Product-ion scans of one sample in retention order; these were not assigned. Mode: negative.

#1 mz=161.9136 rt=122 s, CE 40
very strong: 115.921
medium: 161.914

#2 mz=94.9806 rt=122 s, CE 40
very strong: 77.970
weak: 50.779 60.425 79.957

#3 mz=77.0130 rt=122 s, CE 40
very strong: 59.985
strong: 59.967 77.013
weak: 61.964

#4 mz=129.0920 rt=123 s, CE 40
very strong: 129.092
medium: 50.932 55.755 73.195 74.256

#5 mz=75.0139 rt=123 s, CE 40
very strong: 52.204

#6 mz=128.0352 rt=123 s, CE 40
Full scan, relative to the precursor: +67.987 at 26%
very strong: 128.035
strong: 56.876 60.441 63.619 70.200

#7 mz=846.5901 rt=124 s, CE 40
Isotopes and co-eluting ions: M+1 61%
very strong: 78.959 279.233
strong: 125.001 283.264 304.254
medium: 172.032 281.250 472.471 725.513 798.232
weak: 129.032 190.191 571.161

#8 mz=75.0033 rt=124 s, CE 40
very strong: 63.725 68.349

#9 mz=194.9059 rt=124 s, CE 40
very strong: 177.895
medium: 178.903 181.001
weak: 116.928 117.929 125.025 135.008 160.893

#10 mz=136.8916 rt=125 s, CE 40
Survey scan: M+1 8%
very strong: 136.892
weak: 65.001 93.035 99.926

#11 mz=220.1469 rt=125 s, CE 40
very strong: 220.148
medium: 205.123
weak: 55.036 148.053 184.093 190.100

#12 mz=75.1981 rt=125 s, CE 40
very strong: 51.526 56.009 59.098

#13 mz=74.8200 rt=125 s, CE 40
very strong: 57.181 68.142 72.629

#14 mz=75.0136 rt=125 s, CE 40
very strong: 63.058 66.213

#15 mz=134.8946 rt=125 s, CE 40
very strong: 134.895
weak: 99.926 107.050

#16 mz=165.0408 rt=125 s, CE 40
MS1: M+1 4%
very strong: 149.009
medium: 165.041
weak: 74.991 91.022 93.001 121.029

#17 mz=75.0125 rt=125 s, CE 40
very strong: 75.009

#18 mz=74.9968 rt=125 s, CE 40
very strong: 58.687 66.550 69.440

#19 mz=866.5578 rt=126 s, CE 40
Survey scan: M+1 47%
very strong: 255.233
strong: 78.959
medium: 64.922 304.307 327.234 672.780 745.470

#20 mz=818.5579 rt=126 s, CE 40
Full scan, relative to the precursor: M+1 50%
very strong: 78.959 255.234 279.233
strong: 125.001
medium: 152.996 419.255 697.481
weak: 71.014 165.032 293.249 304.260 516.510 614.021 698.485

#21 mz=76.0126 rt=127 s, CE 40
very strong: 76.012
medium: 55.351 60.718

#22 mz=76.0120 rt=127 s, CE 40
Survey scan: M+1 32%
very strong: 76.012
medium: 75.962

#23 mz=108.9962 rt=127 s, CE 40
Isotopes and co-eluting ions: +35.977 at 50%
very strong: 76.970
strong: 108.996
medium: 90.924 94.981

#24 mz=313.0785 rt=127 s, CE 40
very strong: 91.022
strong: 74.991 304.247
weak: 72.990 91.902 96.955 124.162 185.009 297.791

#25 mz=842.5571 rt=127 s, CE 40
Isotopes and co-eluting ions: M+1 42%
very strong: 78.959 255.233
strong: 279.234 303.234 304.257
medium: 125.001 152.996 317.248

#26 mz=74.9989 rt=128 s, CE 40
very strong: 51.068 51.890 52.400 52.979 58.145 58.727 58.731 59.081 59.278 60.685 64.039 64.587 65.494 67.333 69.023 70.091 70.703 70.841 71.924 72.863 73.006 73.455
strong: 56.944

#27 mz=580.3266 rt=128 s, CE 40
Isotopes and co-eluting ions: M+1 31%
very strong: 78.959 152.996 433.235
strong: 226.090 279.233 304.270
medium: 233.962 304.235

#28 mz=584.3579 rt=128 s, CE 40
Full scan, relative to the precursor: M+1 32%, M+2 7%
very strong: 78.959 283.265 437.269
strong: 125.001 152.996
medium: 96.970 180.020 463.286
weak: 53.937 62.997 302.734 322.159 327.248

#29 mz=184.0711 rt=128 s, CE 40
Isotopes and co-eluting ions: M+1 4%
very strong: 140.081 184.071
weak: 64.024 83.060 138.065

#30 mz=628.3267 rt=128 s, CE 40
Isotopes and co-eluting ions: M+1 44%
very strong: 78.959 152.996
strong: 481.236
medium: 119.993 143.033 188.834 528.465

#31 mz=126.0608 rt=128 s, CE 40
very strong: 126.061
strong: 65.240 114.776

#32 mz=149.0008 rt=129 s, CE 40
very strong: 78.959
strong: 148.999
weak: 74.991 93.001 96.970

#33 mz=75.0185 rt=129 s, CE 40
very strong: 69.642

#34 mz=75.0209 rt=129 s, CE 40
very strong: 50.544 53.476 56.820 67.600

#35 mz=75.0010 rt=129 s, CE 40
very strong: 59.967

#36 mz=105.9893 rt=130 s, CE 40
very strong: 59.996
medium: 78.959
weak: 105.989

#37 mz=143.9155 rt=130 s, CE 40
very strong: 99.926
weak: 143.916

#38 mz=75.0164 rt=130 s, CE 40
very strong: 63.009 70.968

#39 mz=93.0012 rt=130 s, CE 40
very strong: 65.040 74.991
strong: 76.988
medium: 73.011 93.001

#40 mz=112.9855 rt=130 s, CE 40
very strong: 68.996
weak: 50.725

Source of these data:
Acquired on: Thermo Q Exactive HF-X Orbitrap
Method: negative ion data-dependent MS/MS
Run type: pooled QC
Sample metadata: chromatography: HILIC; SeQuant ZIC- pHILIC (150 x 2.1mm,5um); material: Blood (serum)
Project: Aromatic Microbial Metabolite Hippuric Acid Potentiates Pro-Inflammatory Responses in Macrophages through TLR-MyD88 Signaling and Lipid Remodeling - Non-targeted metabolomics of C57BL/6 mice infected with Escherichia coli
